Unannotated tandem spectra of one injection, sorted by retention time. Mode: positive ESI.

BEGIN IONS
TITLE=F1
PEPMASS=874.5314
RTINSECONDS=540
830.480 100
839.513 91
872.292 71
838.520 66
846.530 64
871.585 62
872.424 59
840.526 55
871.444 55
707.080 52
374.096 50
419.116 50
431.052 50
481.182 50
725.510 49
298.046 48
304.135 47
618.413 47
863.298 47
215.075 46
430.924 46
535.145 46
609.883 46
659.725 46
828.803 46
856.499 46
211.106 45
281.087 45
367.202 45
453.303 45
680.768 45
213.158 44
339.155 44
602.266 44
612.326 44
651.261 44
END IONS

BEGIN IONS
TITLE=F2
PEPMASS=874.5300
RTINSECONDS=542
838.517 100
339.150 56
858.485 48
839.520 45
395.172 38
840.518 35
857.482 33
630.403 31
820.513 31
307.125 31
321.150 30
819.440 29
833.462 29
629.394 28
821.537 27
242.091 26
842.526 26
340.148 25
794.494 25
830.461 24
856.477 24
807.518 23
859.479 23
481.501 23
628.393 23
322.144 22
351.147 22
504.443 21
807.043 21
657.442 21
752.481 21
832.469 21
617.468 20
692.460 20
317.187 20
577.174 20
END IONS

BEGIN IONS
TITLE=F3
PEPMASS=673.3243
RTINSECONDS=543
611.263 100
612.263 65
671.436 23
670.284 20
524.148 17
670.322 17
537.233 15
177.008 14
248.035 14
304.312 14
557.708 14
139.031 14
537.713 14
495.267 14
631.344 14
175.009 13
268.877 13
109.103 12
360.232 12
623.273 12
667.627 12
111.035 12
161.134 12
277.101 12
406.384 12
639.235 12
271.084 12
273.103 12
129.067 11
173.096 11
276.273 11
311.088 11
372.089 11
451.221 11
221.183 11
262.247 11
END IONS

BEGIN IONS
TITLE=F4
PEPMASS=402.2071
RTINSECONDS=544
364.215 100
366.213 92
365.220 27
367.213 26
400.333 17
399.321 15
368.206 11
109.100 11
400.195 10
112.122 8
326.078 8
341.664 8
161.132 7
331.209 7
355.685 7
400.275 7
144.087 6
391.190 6
400.240 6
108.089 6
271.209 6
369.215 6
167.021 6
131.081 6
360.068 6
370.341 6
129.985 5
169.054 5
285.294 5
400.368 5
365.024 5
152.069 5
239.075 5
378.009 5
383.329 5
212.885 5
END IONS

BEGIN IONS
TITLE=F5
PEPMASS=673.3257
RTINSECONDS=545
611.259 100
612.268 48
613.280 15
276.267 14
527.205 11
670.387 9
208.144 9
670.271 9
223.158 8
444.211 7
151.028 7
206.027 7
385.237 7
534.220 7
113.013 7
468.354 7
475.310 7
268.260 7
583.214 7
390.253 7
459.204 7
498.239 7
640.281 7
182.114 6
116.067 6
147.120 6
362.235 6
657.319 6
330.296 6
352.247 6
437.131 6
437.281 6
558.954 6
656.253 6
350.140 6
500.222 6
END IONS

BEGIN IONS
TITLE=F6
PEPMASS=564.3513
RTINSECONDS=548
562.405 100
561.399 95
362.924 80
356.654 76
562.149 70
275.047 68
497.325 68
503.246 68
226.136 66
498.918 63
550.909 61
156.863 59
271.219 59
296.050 59
178.042 58
185.121 58
277.250 58
323.235 58
432.095 58
557.290 58
395.219 57
433.672 57
500.668 57
363.934 55
392.372 55
463.149 55
501.378 55
182.154 54
241.098 54
517.307 54
518.319 54
538.248 54
244.139 53
436.134 53
532.249 53
429.831 51
END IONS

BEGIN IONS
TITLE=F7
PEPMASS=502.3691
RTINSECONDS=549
373.236 100
500.371 87
460.041 66
126.960 63
484.147 63
375.256 60
437.228 60
189.055 58
262.270 58
499.810 58
134.065 56
369.120 55
483.377 55
154.094 54
226.960 52
197.992 51
465.343 51
265.179 49
463.270 49
490.346 48
252.987 47
258.116 47
311.696 47
441.329 47
251.057 46
278.222 46
499.371 46
265.072 45
397.262 45
407.251 45
467.335 45
155.153 44
172.074 44
461.271 44
151.031 43
160.973 43
END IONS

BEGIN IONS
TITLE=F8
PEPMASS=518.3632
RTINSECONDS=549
221.057 100
275.197 83
276.089 67
389.234 57
243.288 56
208.058 54
515.355 53
342.776 50
323.231 46
206.105 45
357.219 45
174.132 44
399.175 42
481.303 42
473.318 41
254.077 41
243.120 39
258.110 39
471.349 39
218.024 38
277.082 38
317.227 38
500.322 38
364.310 37
510.303 37
275.110 36
222.075 36
135.083 35
155.059 35
134.000 34
213.063 34
224.007 34
266.123 34
321.209 34
516.362 34
138.053 33
END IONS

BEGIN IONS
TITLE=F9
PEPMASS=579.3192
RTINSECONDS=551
561.283 100
577.407 97
449.202 66
461.244 62
534.283 57
551.269 56
217.152 55
306.291 55
463.207 53
239.143 52
499.267 50
361.145 48
462.036 48
544.208 48
106.946 47
137.098 47
367.237 47
461.391 47
465.276 47
151.009 46
141.032 45
447.239 45
450.140 45
504.363 45
315.142 44
450.199 44
394.255 43
399.898 43
577.165 43
133.085 42
306.883 42
395.249 42
438.915 42
474.227 42
505.248 42
532.392 42
END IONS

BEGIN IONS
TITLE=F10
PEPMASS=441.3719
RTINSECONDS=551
130.089 100
406.208 100
402.997 94
166.132 87
397.272 87
143.007 85
424.365 85
213.173 81
373.188 81
398.805 81
398.125 80
199.150 78
394.188 78
171.123 76
226.942 76
350.115 74
439.454 74
259.121 72
173.128 70
293.256 70
406.115 70
438.244 68
439.378 68
243.167 67
353.298 67
363.328 59
439.325 57
END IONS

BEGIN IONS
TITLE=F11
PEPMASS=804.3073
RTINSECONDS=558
802.279 100
327.190 21
766.299 19
768.298 17
328.191 15
385.231 11
801.386 11
345.203 11
802.417 10
287.162 9
802.401 9
669.438 9
769.301 9
770.315 9
801.168 9
391.218 9
532.143 9
767.311 9
516.363 9
547.197 8
667.123 8
704.234 8
770.254 8
802.134 8
756.450 8
801.289 8
522.623 8
742.244 8
492.711 7
260.093 7
443.358 7
455.123 7
461.292 7
523.032 7
565.254 7
733.532 7
END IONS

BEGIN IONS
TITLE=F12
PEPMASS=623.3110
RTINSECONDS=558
545.253 100
546.256 41
574.239 25
563.262 24
620.438 23
606.291 23
535.268 22
451.111 20
605.270 20
469.536 19
477.270 18
502.262 17
562.234 17
599.642 17
290.135 17
619.394 16
183.233 15
224.135 15
317.202 15
151.111 15
295.188 15
621.414 15
185.097 15
207.097 15
564.277 15
573.264 14
621.352 14
237.060 14
276.065 14
478.225 14
517.264 14
261.172 14
435.199 14
586.199 14
293.208 14
530.249 14
END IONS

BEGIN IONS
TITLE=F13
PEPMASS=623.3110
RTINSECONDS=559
545.253 100
605.274 66
573.248 35
546.256 30
606.276 29
574.251 18
547.260 16
535.273 13
607.279 11
564.279 10
477.230 9
565.283 9
487.208 9
472.220 8
475.209 8
263.125 7
421.239 7
536.271 7
486.214 7
478.248 7
423.253 7
575.257 7
291.198 6
333.202 6
550.261 6
488.204 6
504.255 6
485.223 6
508.280 6
546.411 6
337.176 6
352.898 6
513.228 6
621.419 6
485.362 5
531.237 5
END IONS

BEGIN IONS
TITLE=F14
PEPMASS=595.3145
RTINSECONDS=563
549.284 100
523.303 93
567.294 85
577.276 72
566.289 64
477.219 55
552.294 54
465.218 51
476.221 50
522.293 48
578.279 48
569.300 42
525.305 40
421.230 39
504.238 39
521.297 36
551.293 33
478.233 31
503.246 31
524.306 28
577.786 27
576.820 26
434.214 26
495.275 26
449.262 25
225.179 24
267.781 24
356.162 24
420.239 24
547.260 24
150.088 24
550.266 24
167.069 23
371.191 23
456.836 23
466.259 23
END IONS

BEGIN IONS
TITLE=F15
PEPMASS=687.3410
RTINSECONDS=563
611.263 100
612.269 36
613.269 17
290.281 13
684.441 13
683.437 12
594.176 11
685.312 11
289.156 11
387.193 11
598.200 11
660.360 11
404.240 10
652.275 10
404.904 9
612.353 9
684.286 9
143.021 9
268.081 9
530.166 9
660.268 9
684.955 9
612.454 9
141.046 9
657.437 9
217.124 9
229.069 8
279.115 8
376.255 8
402.067 8
434.087 8
464.181 8
155.026 8
683.867 8
294.060 8
329.176 8
END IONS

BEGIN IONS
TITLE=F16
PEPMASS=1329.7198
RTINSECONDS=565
665.336 100
666.332 33
687.310 17
191.104 8
913.135 8
377.236 7
501.359 7
501.096 6
403.292 6
816.525 6
168.891 6
409.233 6
912.488 6
226.948 6
372.354 6
566.191 6
665.079 6
667.334 6
246.102 6
722.304 5
1270.952 5
595.271 5
644.292 5
837.351 5
111.119 5
578.131 5
578.174 5
602.228 5
725.286 5
732.174 5
975.401 5
1325.760 5
195.101 5
568.282 5
574.400 5
635.717 5
END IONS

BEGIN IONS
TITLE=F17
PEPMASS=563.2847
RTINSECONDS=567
535.260 100
537.240 66
561.127 60
537.274 59
560.481 56
561.398 51
139.112 49
437.224 48
507.231 47
362.926 46
481.380 45
522.305 43
202.087 43
435.217 43
561.337 43
226.956 41
510.257 41
545.747 41
443.057 39
496.337 39
523.138 37
130.046 36
274.899 36
377.063 36
141.088 36
210.205 36
248.149 36
335.227 36
377.295 36
472.323 36
433.208 35
493.313 35
560.119 35
164.102 34
361.206 34
390.302 34
END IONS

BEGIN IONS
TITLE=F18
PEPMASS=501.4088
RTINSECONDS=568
399.292 100
499.398 94
226.950 93
373.231 57
242.248 52
499.356 46
498.423 45
461.229 44
243.256 40
167.129 40
175.114 38
338.197 38
351.688 38
371.223 38
211.006 37
439.314 37
431.914 36
158.965 35
422.371 35
459.214 35
184.883 34
333.201 34
498.152 33
342.215 33
356.264 33
459.299 33
477.240 33
486.358 33
391.230 32
421.263 32
387.296 31
416.298 31
439.399 31
465.247 31
215.163 30
224.234 30
END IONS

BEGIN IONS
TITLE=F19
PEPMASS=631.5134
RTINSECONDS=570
430.911 100
362.926 94
629.446 94
276.128 63
337.238 58
333.195 56
317.207 49
226.949 44
334.212 38
562.416 38
234.198 36
288.917 36
462.301 35
575.273 34
349.147 33
575.755 33
358.271 32
629.425 32
127.108 31
478.270 31
243.179 31
246.180 31
322.249 31
343.299 31
564.879 31
582.792 31
611.288 31
207.096 30
361.234 30
221.109 29
248.242 29
249.237 29
330.037 29
347.282 29
431.921 29
436.101 29
END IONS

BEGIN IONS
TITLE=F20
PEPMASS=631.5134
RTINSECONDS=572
362.928 100
317.207 99
337.235 89
629.432 86
430.910 53
333.203 53
349.206 40
628.443 40
629.888 40
226.950 39
338.234 38
498.892 38
566.907 36
603.272 32
195.095 30
558.747 29
565.333 29
322.119 28
216.129 27
590.165 27
413.868 27
322.269 26
402.133 26
111.041 26
243.172 26
350.211 26
235.197 25
361.231 25
91.051 25
322.165 25
359.908 25
427.140 24
493.110 24
183.100 24
385.158 24
628.910 24
END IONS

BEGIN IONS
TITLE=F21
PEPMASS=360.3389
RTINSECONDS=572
105.069 100
158.960 82
103.050 36
201.092 29
334.076 27
123.116 24
106.072 23
122.095 23
226.962 23
318.098 23
224.922 21
179.875 20
226.940 15
END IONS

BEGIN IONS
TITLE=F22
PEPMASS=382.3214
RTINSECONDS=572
380.320 100
159.079 88
156.059 86
270.301 85
350.833 85
217.187 81
226.950 81
267.214 76
328.230 76
256.216 72
319.723 71
125.094 67
354.237 60
END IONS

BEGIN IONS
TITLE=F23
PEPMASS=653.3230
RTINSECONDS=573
566.284 100
549.283 92
466.225 71
635.283 59
504.256 48
620.406 48
620.911 46
636.294 46
576.270 42
503.244 41
422.243 41
421.237 40
550.285 40
475.217 39
522.291 35
580.262 34
567.288 33
551.268 33
465.227 32
565.288 32
476.215 31
593.272 30
449.250 29
651.316 29
502.235 29
607.299 28
575.265 27
451.211 26
537.248 24
611.301 24
651.416 24
492.244 24
521.287 24
479.250 24
609.312 23
501.236 23
END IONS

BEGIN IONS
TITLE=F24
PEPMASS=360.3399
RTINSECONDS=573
122.094 100
105.069 95
106.080 50
200.131 47
256.258 38
358.150 38
358.231 37
283.197 36
325.177 35
348.994 35
173.138 34
347.205 34
226.945 33
249.093 33
126.131 30
158.969 30
326.316 30
319.254 29
155.034 27
232.255 27
270.014 27
343.318 27
END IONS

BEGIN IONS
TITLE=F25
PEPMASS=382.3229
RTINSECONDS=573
348.158 100
281.148 87
305.288 85
221.192 82
369.166 80
355.340 77
103.053 75
354.227 73
156.051 72
335.226 72
341.369 72
319.659 70
211.025 68
219.210 67
239.185 67
158.062 58
183.168 58
367.342 50
341.237 47
END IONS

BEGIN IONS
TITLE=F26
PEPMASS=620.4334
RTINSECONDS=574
117.010 100
617.929 100
618.488 98
263.131 96
268.042 96
317.070 96
202.172 89
483.293 88
565.202 88
151.996 86
468.941 86
131.841 84
156.104 84
337.224 84
172.994 81
224.138 81
256.042 81
417.362 81
617.426 81
594.175 79
158.961 77
334.211 77
497.361 77
149.129 75
233.157 75
362.349 75
465.186 75
145.097 74
397.224 74
456.241 74
465.143 74
551.288 74
584.369 74
211.103 72
424.278 72
574.266 72
END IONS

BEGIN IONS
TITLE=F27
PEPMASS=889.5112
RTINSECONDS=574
886.440 100
885.449 65
887.451 50
653.264 36
587.252 31
663.140 28
853.501 22
651.288 20
586.258 20
610.245 19
852.492 19
588.252 19
269.148 18
662.745 18
285.163 17
440.066 17
333.153 16
639.344 16
665.091 16
131.028 16
194.052 16
360.317 16
421.168 15
446.120 15
478.192 15
346.289 15
596.347 15
667.134 15
876.619 15
282.772 15
345.900 15
281.160 15
651.255 15
734.346 15
285.133 14
887.181 14
END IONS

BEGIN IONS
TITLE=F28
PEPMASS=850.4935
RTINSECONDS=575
627.150 100
403.228 58
848.410 58
834.448 57
832.464 55
227.074 54
694.386 54
459.243 51
552.297 50
806.440 49
355.187 48
157.036 47
808.422 46
629.145 45
141.029 44
652.268 43
362.929 42
813.474 42
207.063 40
848.133 40
756.434 38
780.410 36
796.471 36
203.039 35
419.112 35
225.085 35
814.377 35
127.027 34
322.148 34
349.136 34
848.489 34
833.450 33
305.080 33
327.230 33
450.194 33
788.402 33
END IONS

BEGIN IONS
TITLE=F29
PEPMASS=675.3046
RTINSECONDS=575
549.282 100
550.289 50
571.268 29
616.255 21
617.276 16
503.252 13
673.430 13
443.217 13
544.294 13
589.311 13
498.195 12
497.239 12
551.296 12
372.258 11
474.197 11
602.247 11
664.858 10
570.357 10
320.161 10
588.262 9
599.259 9
428.264 9
600.257 9
457.266 9
195.081 9
605.206 9
623.448 9
673.322 9
143.041 9
261.185 9
352.110 9
639.376 9
261.095 8
573.227 8
385.243 8
433.196 8
END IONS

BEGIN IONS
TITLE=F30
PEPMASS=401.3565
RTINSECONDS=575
383.331 100
365.317 33
171.115 31
121.062 29
95.085 27
175.112 25
173.127 25
159.113 23
257.188 22
158.059 22
215.142 21
384.325 20
243.208 19
151.111 18
161.095 18
399.226 18
102.950 17
185.135 17
107.045 17
149.098 17
367.359 17
176.112 16
139.107 16
243.176 16
93.069 16
246.121 16
249.181 15
117.079 15
190.145 15
201.123 15
252.184 15
315.269 15
78.916 15
96.089 15
380.347 15
383.754 14
END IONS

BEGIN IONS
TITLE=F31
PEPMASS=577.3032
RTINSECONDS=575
549.284 100
561.288 99
562.289 59
460.232 53
549.247 46
574.458 37
550.287 36
493.253 34
563.290 33
575.400 32
449.232 31
521.280 31
447.212 30
503.244 30
450.248 27
522.300 27
559.284 27
207.092 26
551.286 26
448.219 25
474.244 25
385.261 24
453.677 23
522.332 23
562.051 23
377.205 22
421.238 22
461.237 22
533.572 22
158.117 21
188.117 21
532.244 21
476.212 21
534.263 21
537.240 21
433.235 20
END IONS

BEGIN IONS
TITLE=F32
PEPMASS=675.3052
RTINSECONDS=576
549.288 100
550.286 25
616.257 24
551.310 18
599.256 18
571.270 18
572.291 14
226.951 13
450.270 13
631.284 12
543.269 12
673.458 11
521.276 11
624.163 11
198.081 10
353.661 10
445.238 10
611.292 10
422.247 10
362.940 10
549.471 10
643.923 9
672.294 9
672.456 9
371.180 9
478.279 9
475.328 8
496.353 8
204.155 8
309.798 8
513.238 8
543.196 8
197.124 8
444.223 8
673.263 8
274.144 8
END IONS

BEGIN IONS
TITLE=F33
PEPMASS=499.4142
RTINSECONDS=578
158.963 100
226.953 85
482.266 51
265.082 47
262.254 46
273.169 44
175.103 43
480.742 40
496.806 39
496.842 39
168.067 38
287.140 36
485.392 36
398.279 35
458.817 35
497.268 35
228.955 34
496.354 34
262.109 34
299.192 33
180.070 32
362.929 32
388.840 32
109.066 31
128.061 31
177.084 31
333.147 31
364.250 31
386.896 31
171.034 30
388.448 30
421.406 30
424.320 30
255.975 29
371.219 29
377.229 29
END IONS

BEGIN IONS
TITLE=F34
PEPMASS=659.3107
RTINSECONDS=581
599.262 100
600.269 61
627.259 55
641.275 48
537.226 32
628.260 28
609.246 26
540.214 23
538.230 19
642.280 17
615.288 14
539.205 14
610.250 14
619.291 13
601.271 13
500.220 12
583.264 12
483.218 11
541.217 11
499.209 10
521.193 10
584.273 8
509.199 8
581.244 8
482.207 8
571.241 8
526.198 7
616.295 7
444.228 7
443.223 7
629.269 7
586.260 7
643.283 7
561.284 6
620.294 6
508.186 5
END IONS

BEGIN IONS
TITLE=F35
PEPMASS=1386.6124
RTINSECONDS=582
659.282 100
703.246 69
643.225 68
660.284 56
637.300 40
704.251 40
644.227 32
681.274 18
661.294 18
1340.564 14
638.300 14
705.258 14
682.264 12
645.227 12
1339.526 12
675.261 11
621.242 11
635.322 11
752.267 10
512.279 10
600.272 10
477.297 10
432.298 9
585.270 9
639.313 9
635.879 9
748.525 9
795.254 9
748.255 8
749.592 8
1384.082 8
439.120 8
681.653 8
769.381 8
552.299 8
649.241 8
END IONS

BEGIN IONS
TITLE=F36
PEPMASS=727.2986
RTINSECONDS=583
659.283 100
660.285 48
621.250 39
681.263 39
627.254 25
609.246 16
661.299 15
682.266 14
599.269 14
642.271 14
727.300 14
600.266 14
583.269 13
622.236 11
238.079 11
641.267 11
537.221 10
543.235 10
607.232 10
628.275 9
651.242 8
667.341 8
613.234 8
601.276 8
262.140 7
615.275 7
482.665 7
190.124 7
361.237 7
531.103 7
209.116 7
357.125 7
685.447 7
229.010 7
575.203 7
205.064 6
END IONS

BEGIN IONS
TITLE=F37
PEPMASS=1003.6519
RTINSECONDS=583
659.285 100
660.287 44
661.293 12
662.297 4
599.257 3
627.261 2
584.269 2
END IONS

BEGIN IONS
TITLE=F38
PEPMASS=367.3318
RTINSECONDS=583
252.064 100
226.840 95
285.135 95
319.262 95
264.315 93
105.069 88
327.047 83
329.127 81
247.237 79
311.079 79
237.079 78
320.119 78
365.212 76
132.090 74
143.084 72
272.053 72
139.009 71
305.759 71
330.077 71
255.088 66
280.105 66
293.171 64
308.798 64
238.254 62
245.086 62
365.128 59
END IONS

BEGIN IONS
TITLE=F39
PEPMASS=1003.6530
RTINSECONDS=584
659.283 100
660.287 50
661.286 19
333.205 4
628.259 4
600.270 4
1000.552 4
195.102 3
472.405 3
627.249 3
664.821 3
271.206 3
622.247 3
999.529 3
355.183 3
424.902 3
616.046 3
685.238 2
280.191 2
341.157 2
367.173 2
262.100 2
593.212 2
609.258 2
661.410 2
137.091 2
500.219 2
638.305 2
218.145 2
324.102 2
499.917 2
520.065 2
522.828 2
545.254 2
546.346 2
569.185 2
END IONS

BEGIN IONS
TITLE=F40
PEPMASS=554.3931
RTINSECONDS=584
552.396 100
524.354 51
485.353 49
533.720 45
552.359 43
519.439 42
129.992 41
239.229 41
533.247 41
381.194 40
517.382 39
539.197 39
284.935 39
426.212 36
540.260 36
207.101 36
534.139 36
447.429 35
100.074 34
211.000 33
518.328 33
271.108 33
464.106 33
488.418 33
135.118 32
145.102 32
339.263 32
537.709 32
527.357 31
144.112 30
543.382 30
345.279 30
362.929 30
401.130 30
552.238 30
END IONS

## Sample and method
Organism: Cyanobacteria
Acquired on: maXis
Preparation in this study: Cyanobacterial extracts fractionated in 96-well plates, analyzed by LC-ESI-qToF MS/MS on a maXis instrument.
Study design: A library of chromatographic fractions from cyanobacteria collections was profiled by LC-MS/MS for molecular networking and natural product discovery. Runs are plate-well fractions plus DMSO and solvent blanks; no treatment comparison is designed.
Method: LC-ESI-qToF MS/MS, maXis
Title: Cyanobacteria
MassIVE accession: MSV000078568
